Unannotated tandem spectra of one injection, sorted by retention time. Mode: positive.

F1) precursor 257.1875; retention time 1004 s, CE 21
strong (>30%): 257.1875
weak (<5%): 195.0128 125.1073 196.0050 78.0128 88.0759 71.0763 217.9038 72.9602

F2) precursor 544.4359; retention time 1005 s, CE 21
strong (>30%): 227.0832 174.9985 238.2254

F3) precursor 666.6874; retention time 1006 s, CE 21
strong (>30%): 102.1277
medium (5-30%): 666.6862 565.5668 497.2715 554.3364 186.1711 444.8968 521.7899 166.8204 539.6573 90.0314 168.8053 365.3231

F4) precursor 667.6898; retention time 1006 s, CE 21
strong (>30%): 102.1277
medium (5-30%): 667.6908 359.3320 323.1789 566.5682 358.1168 143.8581 126.1047 292.9611 321.7348 491.0803 95.9672 152.9539

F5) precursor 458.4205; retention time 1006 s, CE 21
strong (>30%): 88.1122 350.3165 67.0010

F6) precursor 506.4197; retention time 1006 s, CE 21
strong (>30%): 472.0424 73.3112 102.1273 88.6300 97.5346 290.7838 94.7672 98.8106 224.5580

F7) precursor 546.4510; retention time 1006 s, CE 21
strong (>30%): 156.1381 504.2831 305.7399 76.0368 291.2047 78.0416 155.1753

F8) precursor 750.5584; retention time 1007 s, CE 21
strong (>30%): 88.1120 750.5583
weak (<5%): 663.4529

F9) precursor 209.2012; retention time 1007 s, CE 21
strong (>30%): 209.2011
weak (<5%): 149.0233 167.0337

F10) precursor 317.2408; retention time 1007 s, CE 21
strong (>30%): 102.1276
medium (5-30%): 81.0395 312.2196 149.1898 234.1068 99.8759 281.0458

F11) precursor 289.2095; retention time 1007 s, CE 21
strong (>30%): 88.1120
medium (5-30%): 136.0408 59.9281 51.9926

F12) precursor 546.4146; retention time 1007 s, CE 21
strong (>30%): 156.1385 66.0436 505.0097

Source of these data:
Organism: Homo sapiens; human cytomegalovirus
Instrument: Thermo Orbitrap Exploris 240
Dose: 100 ug/mL
Treatment: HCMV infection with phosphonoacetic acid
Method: positive mode, reversed phase C18
Time: 72 hours post infection
Material: cultured primary fibroblast cells
Strain: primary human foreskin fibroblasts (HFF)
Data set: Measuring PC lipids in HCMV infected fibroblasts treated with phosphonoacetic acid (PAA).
